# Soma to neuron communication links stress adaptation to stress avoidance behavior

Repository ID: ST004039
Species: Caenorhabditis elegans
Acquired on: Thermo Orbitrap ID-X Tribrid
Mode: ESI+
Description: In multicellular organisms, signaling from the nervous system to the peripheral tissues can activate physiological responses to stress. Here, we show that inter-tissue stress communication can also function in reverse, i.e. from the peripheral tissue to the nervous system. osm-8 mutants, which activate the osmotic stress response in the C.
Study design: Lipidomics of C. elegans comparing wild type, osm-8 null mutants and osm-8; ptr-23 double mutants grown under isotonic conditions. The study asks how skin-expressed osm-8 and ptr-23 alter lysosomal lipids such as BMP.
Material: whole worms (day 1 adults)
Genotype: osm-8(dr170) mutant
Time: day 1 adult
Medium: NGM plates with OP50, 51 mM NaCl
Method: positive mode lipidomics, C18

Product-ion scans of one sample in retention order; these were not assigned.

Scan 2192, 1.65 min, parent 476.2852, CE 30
73.0760   774
74.0967   725
123.0802   1000
125.0299   896
134.8957   832

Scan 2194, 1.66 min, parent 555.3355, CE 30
88.1117   1000
89.1152   239
166.9910   92
180.9232   76

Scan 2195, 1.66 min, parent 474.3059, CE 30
59.0604   1000
67.9494   317
88.1122   912
97.0643   532
102.9233   360
115.0748   497
119.0847   391
191.2101   348
264.7550   367
289.7709   315

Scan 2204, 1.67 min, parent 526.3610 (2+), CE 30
184.1696   162
325.7222   86
334.7276   173
375.7665   400
376.2683   114
476.3163   283
476.8179   120
526.3614   1000
585.3757   94
868.5577   83

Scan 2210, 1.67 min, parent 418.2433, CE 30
88.1119   1000
97.0648   897
99.0436   793
102.1396   604
117.9985   667

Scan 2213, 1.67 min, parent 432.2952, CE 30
88.1121   100
99.0437   30
119.0854   1000
135.0799   189

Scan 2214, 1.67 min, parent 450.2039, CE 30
88.1122   222
97.0646   82
119.0854   1000

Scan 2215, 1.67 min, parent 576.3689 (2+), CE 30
123.1169   290
124.8217   129
202.1075   372
225.9474   118
284.1855   183
375.7705   180
476.3185   358
485.2859   118
576.3707   1000
968.5664   208

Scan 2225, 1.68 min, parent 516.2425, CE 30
88.1121   62
102.1271   103
104.1069   65
184.0733   117
254.2119   56
279.0685   54
348.9467   55
516.2425   1000

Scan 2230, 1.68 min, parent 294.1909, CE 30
62.9233   214
188.9755   252
203.1061   376
221.1168   1000

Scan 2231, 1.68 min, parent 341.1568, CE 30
169.1226   745
209.0786   1000
212.2260   517
233.7513   565
341.1555   800

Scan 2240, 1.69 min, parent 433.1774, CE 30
63.0624   14
88.1118   24
100.0196   16
119.0853   1000
120.0890   33
135.0806   29

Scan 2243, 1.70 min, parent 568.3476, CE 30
102.1275   1000
178.9525   74
186.9904   63
202.1075   95
302.8214   71
486.2864   95

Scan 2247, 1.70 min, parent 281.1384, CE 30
83.0854   203
104.9922   1000
123.1176   171
133.0648   578
137.1332   186
210.8106   157
250.1283   167
281.1349   177

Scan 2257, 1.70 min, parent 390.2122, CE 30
70.0403   353
88.1119   1000
111.1172   429
125.0960   400
149.0220   551
173.1195   345
184.1698   621
231.2326   401
386.0077   374

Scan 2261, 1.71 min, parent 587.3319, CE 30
128.0704   1000
135.8753   56
363.8685   67
470.0255   56

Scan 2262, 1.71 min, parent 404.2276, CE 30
88.1119   1000
97.0655   481
99.0439   506
120.8751   447
130.9622   419
165.9457   410
344.0739   364

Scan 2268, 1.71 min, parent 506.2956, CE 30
70.0229   524
74.0964   742
88.1118   1000
99.0435   790
256.8094   551
359.4265   482
468.3505   950

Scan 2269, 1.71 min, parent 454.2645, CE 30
88.1119   480
148.0320   288
310.0901   242
318.0884   1000
402.9226   251

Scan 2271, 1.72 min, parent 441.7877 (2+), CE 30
123.1166   316
202.1073   165
216.1228   593
284.6831   444
285.1843   174
334.7276   788
335.2296   247
391.7440   279
441.7880   1000
585.3740   273

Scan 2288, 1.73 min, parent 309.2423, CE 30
160.9937   1000
163.0760   800
309.2444   872

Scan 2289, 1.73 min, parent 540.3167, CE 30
58.6501   182
68.5073   190
74.0964   1000
89.0596   242
98.5225   210
123.5104   203
289.6586   190

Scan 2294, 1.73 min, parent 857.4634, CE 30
123.1165   462
159.0657   263
216.1225   1000
285.1811   221
298.2014   257
360.1648   731
442.2428   355
499.2995   217
643.3437   173
857.4586   492

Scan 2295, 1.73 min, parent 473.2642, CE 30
59.0602   1000
93.8914   135
116.8385   148
216.1229   246
217.1265   255
258.1697   289
259.1732   355
265.7162   147
304.0635   139

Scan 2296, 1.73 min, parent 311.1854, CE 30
78.9309   395
109.1012   1000
135.1165   413
200.9210   435
311.1825   498

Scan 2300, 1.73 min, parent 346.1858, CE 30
99.0450   933
113.0597   1000
164.8862   556
327.7073   720

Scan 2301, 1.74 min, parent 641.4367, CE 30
103.9262   61
113.9098   56
184.0730   1000
185.0762   127

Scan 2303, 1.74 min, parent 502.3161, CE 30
84.0806   63
120.0571   195
123.0795   57
166.1597   125
184.1684   83
302.1987   65
367.2588   105
387.3559   42
467.3483   1000
468.3494   111

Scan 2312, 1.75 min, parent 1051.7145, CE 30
166.1589   75
184.1694   513
285.1808   66
302.1954   74
385.2703   168
467.3497   113
668.4502   149
750.5257   141
951.6220   119
1051.7141   1000

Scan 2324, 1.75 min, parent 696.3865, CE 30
86.0962   64
184.0730   1000
263.7893   23
275.9448   23

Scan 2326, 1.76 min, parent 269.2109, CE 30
69.0701   584
75.9508   384
109.1011   688
123.0803   480
141.1285   464
251.1999   1000
269.2077   512

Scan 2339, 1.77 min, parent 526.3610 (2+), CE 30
184.1693   151
284.6831   76
325.7222   88
334.7272   178
375.7665   368
376.2679   147
476.3165   337
476.8181   161
526.3608   1000
585.3745   98

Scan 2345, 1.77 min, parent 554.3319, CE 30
88.1120   1000
192.5636   237

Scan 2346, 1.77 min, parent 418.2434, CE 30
88.1118   1000
97.0646   813
98.0874   432
142.0173   368

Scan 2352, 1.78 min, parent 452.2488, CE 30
88.1119   346
89.0602   178
92.0777   161
119.0852   1000

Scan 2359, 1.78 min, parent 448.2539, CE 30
59.0607   210
62.8084   171
88.1121   1000
94.1988   187
97.0648   289
189.5358   206

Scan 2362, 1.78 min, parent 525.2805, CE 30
59.0604   516
88.1116   423
123.1179   449
165.8975   370
184.1682   466
334.7286   1000
375.7657   771
476.3163   747

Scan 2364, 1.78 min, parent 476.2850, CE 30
57.9765   587
59.0717   606
77.0920   665
99.0443   736
119.0851   1000
123.0802   792

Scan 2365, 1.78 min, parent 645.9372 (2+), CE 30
140.1439   106
184.0738   239
202.1075   161
341.2425   142
353.0383   100
476.3163   110
476.8221   99
645.9374   1000
1107.7083   186
1259.6298   102

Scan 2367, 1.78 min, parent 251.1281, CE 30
56.0745   500
123.0808   1000
133.0648   947
140.1747   470
226.8791   473
251.1244   766

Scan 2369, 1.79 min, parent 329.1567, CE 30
84.9587   729
97.0644   750
255.1194   927
329.1576   1000

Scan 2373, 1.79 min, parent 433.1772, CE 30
59.0603   13
88.1119   17
119.0855   1000
120.0886   24
135.0802   19

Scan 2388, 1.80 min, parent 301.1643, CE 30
80.9995   1000

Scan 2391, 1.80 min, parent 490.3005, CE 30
59.0604   974
88.1119   1000
95.0850   412
97.0650   346
253.0603   392
280.2476   288
461.6590   344

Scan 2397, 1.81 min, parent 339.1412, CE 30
69.0700   469
95.0855   466
109.1015   828
123.1169   468
153.1269   452
167.1441   629
169.1218   1000
260.0991   447
321.2788   713
339.1377   550

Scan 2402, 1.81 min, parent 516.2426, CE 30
88.1124   73
102.1277   147
114.9159   51
516.2419   1000

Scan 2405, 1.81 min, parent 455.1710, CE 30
59.0604   321
88.1118   316
318.0886   1000
324.8842   264
406.9116   255
437.3409   285

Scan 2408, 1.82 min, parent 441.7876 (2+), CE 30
123.1165   385
202.1070   200
216.1226   637
284.6831   508
285.1833   175
334.7272   917
335.2289   311
391.7435   340
441.7878   1000
585.3739   297

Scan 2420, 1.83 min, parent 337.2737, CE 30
109.1008   919
109.8845   697
119.1118   603
183.1174   662
329.3855   630
337.2755   1000

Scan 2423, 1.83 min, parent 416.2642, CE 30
88.1121   293
119.0855   1000
120.0888   638
268.1948   111

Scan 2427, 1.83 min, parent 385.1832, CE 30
50.9138   346
55.0153   347
66.9287   448
85.0287   426
88.1120   1000
97.0645   317

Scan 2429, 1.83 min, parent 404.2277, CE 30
88.1118   1000
173.9177   455
238.7397   479
279.0685   505
381.7619   447

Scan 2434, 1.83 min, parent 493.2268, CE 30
57.9097   747
94.0255   697
97.0647   686
238.0478   705
298.2020   1000
340.2477   942

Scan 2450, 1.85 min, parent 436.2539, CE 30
99.0442   432
115.0758   242
119.0857   1000
375.3712   239

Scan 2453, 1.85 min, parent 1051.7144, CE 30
166.1589   70
184.1689   441
285.1830   67
385.2697   132
467.3487   212
539.4281   64
668.4492   124
750.5311   133
951.6082   66
1051.7136   1000

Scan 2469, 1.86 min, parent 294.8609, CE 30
62.0599   739
121.1010   846
123.0802   1000
123.1164   839

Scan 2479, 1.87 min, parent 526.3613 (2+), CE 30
133.0869   63
184.1710   126
202.1055   65
284.6852   74
334.7286   164
375.7668   267
376.2684   98
476.3208   256
476.8204   158
526.3612   1000

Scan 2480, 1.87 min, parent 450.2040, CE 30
88.1120   394
97.0651   318
113.0592   363
119.0856   1000
298.6873   284
382.8025   279

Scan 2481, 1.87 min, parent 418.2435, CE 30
88.1118   1000
113.0602   485
123.0800   501
231.1288   587
236.1587   468

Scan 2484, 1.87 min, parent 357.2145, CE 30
123.1169   323
143.0943   263
159.0657   280
202.1068   187
216.1222   1000
250.1550   297

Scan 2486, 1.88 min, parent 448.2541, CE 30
61.9355   180
88.1117   1000
99.0442   293
265.7531   164

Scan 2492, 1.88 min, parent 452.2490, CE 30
83.7306   777
119.0854   1000
243.5060   755
244.0932   783
262.2979   756

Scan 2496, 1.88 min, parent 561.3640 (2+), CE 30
123.1168   271
202.1072   292
216.1230   560
298.2008   302
312.7141   538
313.2146   217
341.2426   264
495.3427   260
561.3640   1000
824.5307   302

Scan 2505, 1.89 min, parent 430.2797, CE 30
81.9058   426
88.1121   1000
119.0856   430
123.1161   630
134.0241   438
202.1072   502
312.7138   718

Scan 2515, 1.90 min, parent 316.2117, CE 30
102.0911   621
113.0600   212
123.0813   193
216.1237   457
316.2136   1000

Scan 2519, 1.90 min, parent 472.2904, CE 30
59.0603   876
60.5210   603
88.1120   1000
164.5570   510
212.5081   521
258.1693   830

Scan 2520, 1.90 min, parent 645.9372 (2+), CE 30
140.1438   123
184.0739   109
184.1696   154
202.1074   102
341.2430   155
375.7668   163
476.3182   162
495.8467   102
645.9366   1000
868.5557   134

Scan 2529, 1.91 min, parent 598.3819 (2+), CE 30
154.2594   271
170.2391   267
246.1335   717
271.0367   270
476.3210   427
598.3832   1000
841.6558   266
868.5537   405
886.3817   305
1012.5892   277

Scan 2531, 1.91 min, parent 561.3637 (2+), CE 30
123.1166   700
140.1436   437
202.1075   739
216.1234   816
298.1994   554
312.7137   899
313.2169   1000
341.2429   554
454.8062   482
825.5205   574

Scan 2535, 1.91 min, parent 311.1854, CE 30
58.9143   723
82.0266   736
109.1013   993
128.1068   667
151.1484   1000
158.9775   670

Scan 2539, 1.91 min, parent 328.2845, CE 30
55.9934   59
70.8861   66
88.1118   84
154.0446   62
174.0307   313
230.0938   1000
286.1560   125
328.2841   70

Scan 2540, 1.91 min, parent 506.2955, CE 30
74.0549   144
80.2117   147
81.8053   145
97.7188   142
99.0440   221
110.6714   169
137.3078   144
184.0737   1000
321.5709   159

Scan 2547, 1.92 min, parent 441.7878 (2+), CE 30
123.1170   344
210.6281   247
216.1221   364
234.1774   387
236.5201   255
284.6829   572
334.7277   1000
441.7866   805
613.2896   245
734.8558   278

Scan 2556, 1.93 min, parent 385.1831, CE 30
88.1122   719
97.0649   1000
109.0644   699
279.8991   585

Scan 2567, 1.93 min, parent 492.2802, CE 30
74.0958   631
123.1169   903
202.1075   823
363.1703   1000
376.6602   618
419.2291   586

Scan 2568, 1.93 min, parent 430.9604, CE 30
58.0650   434
79.9955   299
88.1118   924
95.0853   314
102.0911   327
115.8620   340
123.1169   1000
202.1071   722
284.1845   423
312.7155   558

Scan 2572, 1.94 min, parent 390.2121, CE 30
50.3014   1000
54.5436   881
219.4809   997

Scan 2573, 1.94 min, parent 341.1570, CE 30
62.9611   646
95.0857   939
97.0647   687
109.1015   788
111.0432   663
127.1112   1000
242.7360   676
341.1529   891

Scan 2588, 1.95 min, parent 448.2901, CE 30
57.5680   289
88.1121   1000
101.1370   325

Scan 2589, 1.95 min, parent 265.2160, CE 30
147.8179   500
149.0238   1000
165.1277   643
216.9588   529
265.2176   905

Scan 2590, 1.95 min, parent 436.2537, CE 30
87.8162   1000
92.3264   969
207.1412   973

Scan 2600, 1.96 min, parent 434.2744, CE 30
74.0956   793
88.1121   722
99.0437   1000
119.0856   853
123.1179   656
288.1031   548

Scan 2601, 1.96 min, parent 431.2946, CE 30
59.0602   373
102.0911   572
119.0856   694
122.0327   331
123.1165   1000
135.0800   490
202.1074   638
291.7605   334
431.2970   399

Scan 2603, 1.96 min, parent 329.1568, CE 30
138.9398   420
230.0944   1000
231.0975   1000
287.3275   541
329.1553   766

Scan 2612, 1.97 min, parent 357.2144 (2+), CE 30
88.1121   157
123.1173   389
143.0939   557
159.0656   256
202.1079   191
216.1222   1000
250.1539   997
250.6568   300
357.2129   249
416.2305   167

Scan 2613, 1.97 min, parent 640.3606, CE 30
86.0965   27
184.0730   1000
319.6846   16
424.3414   14
640.3597   34

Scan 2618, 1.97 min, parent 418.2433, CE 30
61.9948   732
97.0648   726
99.0443   1000
111.0807   729
292.9402   692

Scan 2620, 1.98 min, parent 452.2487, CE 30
51.9449   582
53.0594   657
88.1118   1000
400.7574   600

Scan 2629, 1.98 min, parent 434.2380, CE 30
74.0963   527
88.1119   1000
97.0643   440
99.0444   507
119.0859   963
127.1116   341

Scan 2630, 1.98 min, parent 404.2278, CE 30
73.3280   593
75.5102   547
78.7595   525
88.1116   1000
97.0651   817
98.3722   572
99.0431   627
99.1902   520
111.6525   516
113.8022   580

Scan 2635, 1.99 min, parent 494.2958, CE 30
102.0913   55
184.0733   1000
214.0635   50
260.1348   46

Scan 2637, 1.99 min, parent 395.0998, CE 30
105.0336   468
149.0233   528
238.9839   331
256.9962   883
264.9640   418
282.9753   1000

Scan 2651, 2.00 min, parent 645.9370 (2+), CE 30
140.1436   119
184.0740   137
184.1704   151
202.1078   145
341.2438   138
454.3082   152
476.3171   207
495.3450   168
645.9371   1000
868.5464   117

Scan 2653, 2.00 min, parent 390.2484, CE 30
88.1119   817
149.0229   1000
174.3211   641

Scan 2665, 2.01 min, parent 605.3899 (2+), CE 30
149.6718   141
184.0732   210
216.1233   441
299.9687   141
452.6831   164
498.3337   192
605.3966   1000
912.5829   199
1026.6158   258

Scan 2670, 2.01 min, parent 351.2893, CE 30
61.9251   625
74.0963   903
89.0751   619
97.0650   715
109.1012   1000
113.0600   802
351.2942   682

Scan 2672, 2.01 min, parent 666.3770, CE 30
153.4572   30
184.0730   1000
320.8638   27

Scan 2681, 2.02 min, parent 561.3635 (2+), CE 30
123.1167   326
202.1066   330
216.1226   507
298.2020   268
312.7140   593
313.2148   188
341.2421   238
454.3047   196
561.3648   1000
824.5309   282

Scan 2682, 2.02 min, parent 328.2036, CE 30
53.1453   45
64.7537   35
66.8534   38
122.2185   35
174.0308   345
184.6234   43
230.0940   1000
286.1569   120

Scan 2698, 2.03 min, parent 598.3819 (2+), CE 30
130.8098   154
142.2804   191
239.2641   160
246.1323   326
375.7633   166
377.5130   167
447.7904   177
598.3768   1000
613.1407   190
768.4639   208
